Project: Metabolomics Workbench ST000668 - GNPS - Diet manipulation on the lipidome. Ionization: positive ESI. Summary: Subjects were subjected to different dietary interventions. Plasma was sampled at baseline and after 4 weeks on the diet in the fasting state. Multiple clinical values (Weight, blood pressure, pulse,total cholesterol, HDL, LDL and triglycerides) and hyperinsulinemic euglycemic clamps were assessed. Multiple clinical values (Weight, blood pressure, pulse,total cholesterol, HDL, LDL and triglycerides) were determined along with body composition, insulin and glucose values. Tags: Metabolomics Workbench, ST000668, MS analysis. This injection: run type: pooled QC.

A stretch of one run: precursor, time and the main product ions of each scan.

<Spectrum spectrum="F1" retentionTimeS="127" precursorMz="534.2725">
<m_z>433.154 510.354 534.274 184.073 377.090 492.343 321.029 489.218 475.268 478.211</m_z>
<h>100.0 90.5 50.0 40.3 15.7 14.2 5.9 5.6 4.0 3.8</h>
</Spectrum>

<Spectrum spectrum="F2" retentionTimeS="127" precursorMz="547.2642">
<m_z>433.153 547.269 534.273 510.355 59.062 377.092 534.341 321.029 475.269 489.215</m_z>
<h>100.0 56.1 45.8 26.3 19.3 17.1 11.9 5.9 5.7 4.3</h>
</Spectrum>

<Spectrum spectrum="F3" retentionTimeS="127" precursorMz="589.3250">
<m_z>589.328 59.063 547.269 433.153 534.273 547.359 510.357 534.341 377.091 531.274</m_z>
<h>100.0 17.5 15.7 9.3 5.4 4.1 2.9 1.4 1.3 1.0</h>
</Spectrum>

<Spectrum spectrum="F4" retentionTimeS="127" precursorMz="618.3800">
<m_z>589.327 618.379 88.113 547.268 433.153 531.275 534.275 547.361 589.444 510.359</m_z>
<h>100.0 82.9 24.6 7.6 2.6 2.4 2.3 1.7 1.4 1.2</h>
</Spectrum>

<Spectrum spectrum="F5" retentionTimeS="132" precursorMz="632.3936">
<m_z>508.375 632.391 491.222 379.096 435.159 102.128 378.094 508.248 615.516 323.034</m_z>
<h>100.0 83.4 20.8 11.3 10.2 10.1 6.2 5.1 3.8 3.6</h>
</Spectrum>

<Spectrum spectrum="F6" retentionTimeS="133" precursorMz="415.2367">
<m_z>195.122 377.324 394.352 331.215 313.204 352.321 177.112 335.293 133.085 151.097</m_z>
<h>100.0 50.2 25.1 14.7 13.9 5.9 5.6 5.4 5.1 2.7</h>
</Spectrum>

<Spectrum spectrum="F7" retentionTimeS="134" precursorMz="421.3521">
<m_z>195.121 377.326 331.215 313.204 394.352 415.281 373.265 335.296 355.248 377.094</m_z>
<h>100.0 75.9 49.4 45.0 43.7 26.4 12.0 7.8 7.5 7.0</h>
</Spectrum>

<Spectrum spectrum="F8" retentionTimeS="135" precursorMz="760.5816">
<m_z>716.549 760.575 677.480 576.329 503.303 553.254 531.272 133.085 177.111 547.331</m_z>
<h>100.0 43.0 25.4 20.9 16.9 15.4 14.0 5.7 4.8 4.6</h>
</Spectrum>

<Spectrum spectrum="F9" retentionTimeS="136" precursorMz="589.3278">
<m_z>589.326 510.354 59.063 547.355 547.269 489.214 184.072 377.090 492.348 433.153</m_z>
<h>100.0 51.7 26.8 13.0 7.0 5.5 5.5 4.2 4.0 3.3</h>
</Spectrum>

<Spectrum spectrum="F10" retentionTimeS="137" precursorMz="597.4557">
<m_z>589.328 510.353 597.448 589.432 547.352 595.429 489.213 547.268 559.470 577.479</m_z>
<h>100.0 33.9 18.3 18.2 10.4 9.4 7.1 6.3 5.3 4.8</h>
</Spectrum>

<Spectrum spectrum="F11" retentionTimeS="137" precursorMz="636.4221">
<m_z>633.452 577.481 636.421 589.325 595.490 559.471 184.073 573.418 597.449 510.353</m_z>
<h>100.0 23.8 22.6 21.1 16.6 13.3 9.5 8.1 6.4 5.6</h>
</Spectrum>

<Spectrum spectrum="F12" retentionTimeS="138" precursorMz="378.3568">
<m_z>355.281 151.096 331.216 333.296 350.328 313.207 378.356 373.246 133.085 349.223</m_z>
<h>100.0 86.1 24.7 16.5 14.8 10.9 10.8 9.4 3.8 2.1</h>
</Spectrum>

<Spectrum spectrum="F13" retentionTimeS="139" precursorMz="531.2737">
<m_z>524.371 184.073 119.085 531.274 506.360 133.065 355.283 124.999 411.179 397.198</m_z>
<h>100.0 78.1 25.2 22.6 4.6 4.2 3.8 2.0 2.0 1.4</h>
</Spectrum>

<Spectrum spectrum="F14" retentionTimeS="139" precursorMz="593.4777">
<m_z>546.352 524.370 487.279 531.273 593.475 341.305 184.073 146.981 546.409 558.461</m_z>
<h>100.0 59.6 35.4 22.8 17.3 14.9 7.7 7.6 5.5 3.9</h>
</Spectrum>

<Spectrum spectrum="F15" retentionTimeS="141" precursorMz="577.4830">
<m_z>540.445 327.200 532.276 119.085 577.481 523.420 177.111 383.198 120.088 133.085</m_z>
<h>100.0 40.8 13.7 11.1 9.1 8.8 3.5 3.5 3.2 2.8</h>
</Spectrum>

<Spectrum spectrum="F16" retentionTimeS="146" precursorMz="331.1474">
<m_z>327.227 327.251 235.160 331.143 235.144 175.090 327.085 91.063</m_z>
<h>100.0 21.5 13.7 10.8 9.1 7.9 7.2 1.9</h>
</Spectrum>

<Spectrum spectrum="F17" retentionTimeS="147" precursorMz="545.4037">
<m_z>526.377 545.402 496.420 184.072 283.173 508.366 185.076 479.394 186.077 496.334</m_z>
<h>100.0 60.1 29.1 17.8 11.5 7.0 6.9 4.4 3.5 2.8</h>
</Spectrum>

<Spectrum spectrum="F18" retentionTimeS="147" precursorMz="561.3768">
<m_z>545.402 526.376 496.420 561.377 283.174 508.367 184.073 479.395 496.341 546.352</m_z>
<h>100.0 75.2 20.8 12.1 6.3 6.1 4.8 4.6 3.1 2.5</h>
</Spectrum>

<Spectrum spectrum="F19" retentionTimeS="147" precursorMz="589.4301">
<m_z>545.402 526.376 589.428 496.422 561.379 59.062 508.365 283.176 561.409 479.395</m_z>
<h>100.0 88.8 34.4 26.5 18.7 9.6 6.2 4.9 4.6 3.3</h>
</Spectrum>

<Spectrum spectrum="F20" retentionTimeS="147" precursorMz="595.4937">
<m_z>545.403 526.377 589.432 589.326 496.419 561.375 577.479 595.498 283.174 508.368</m_z>
<h>100.0 80.8 68.6 26.3 23.6 22.2 10.1 7.2 7.0 5.8</h>
</Spectrum>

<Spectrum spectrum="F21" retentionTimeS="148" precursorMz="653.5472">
<m_z>577.483 595.491 545.404 559.471 526.377 589.429 279.231 653.548 612.517 435.345</m_z>
<h>100.0 48.7 44.9 41.7 37.3 36.6 33.4 18.1 17.7 15.5</h>
</Spectrum>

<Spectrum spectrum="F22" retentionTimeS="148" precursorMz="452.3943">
<m_z>239.148 452.390 133.085 435.367 89.061 403.221 177.113 151.094 403.322 149.126</m_z>
<h>100.0 65.7 60.9 25.0 14.4 12.3 8.4 5.9 2.2 1.8</h>
</Spectrum>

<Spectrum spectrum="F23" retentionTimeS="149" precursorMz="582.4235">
<m_z>524.370 562.326 546.352 487.279 184.072 582.422 503.254 506.358 341.303 300.287</m_z>
<h>100.0 36.9 31.7 19.4 12.7 9.8 6.6 4.8 1.7 1.1</h>
</Spectrum>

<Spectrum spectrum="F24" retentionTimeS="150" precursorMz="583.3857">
<m_z>219.174 583.384 524.369 525.373 562.325 546.351 184.072 487.278 506.357 163.110</m_z>
<h>100.0 51.1 34.6 14.3 6.2 4.7 4.1 2.5 2.1 1.7</h>
</Spectrum>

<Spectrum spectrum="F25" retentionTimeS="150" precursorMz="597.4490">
<m_z>219.174 583.383 597.448 525.375 524.372 203.141 562.325 579.501 163.110 184.072</m_z>
<h>100.0 76.2 25.7 20.5 14.3 2.7 2.0 1.8 1.8 1.7</h>
</Spectrum>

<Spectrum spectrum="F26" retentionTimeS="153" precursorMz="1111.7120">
<m_z>546.353 695.359 1111.703 527.378 487.278 457.348</m_z>
<h>100.0 33.2 18.7 2.7 2.5 1.1</h>
</Spectrum>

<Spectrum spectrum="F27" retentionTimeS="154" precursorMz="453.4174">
<m_z>239.148 413.324 240.152 436.371 133.085 413.268 134.089 177.112 89.060 195.122</m_z>
<h>100.0 92.9 70.3 42.7 36.4 14.2 13.0 8.5 7.4 4.7</h>
</Spectrum>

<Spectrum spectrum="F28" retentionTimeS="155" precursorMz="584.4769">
<m_z>219.174 220.177 550.387 584.471 453.397 533.282 413.323 371.229 436.372 184.073</m_z>
<h>100.0 77.7 30.4 19.9 11.1 10.5 6.6 5.5 5.3 4.1</h>
</Spectrum>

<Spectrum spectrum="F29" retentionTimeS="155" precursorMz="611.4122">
<m_z>584.386 219.174 220.177 584.473 611.414 550.385 524.369 371.229 567.449 576.469</m_z>
<h>100.0 69.5 53.6 20.2 13.7 7.2 6.2 4.9 3.0 2.9</h>
</Spectrum>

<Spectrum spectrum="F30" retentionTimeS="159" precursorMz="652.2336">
<m_z>195.122 391.342 408.368 177.112 635.286 149.021 133.085 167.033 184.075 151.097</m_z>
<h>100.0 65.1 27.5 4.3 4.2 3.9 2.7 2.5 1.9 1.5</h>
</Spectrum>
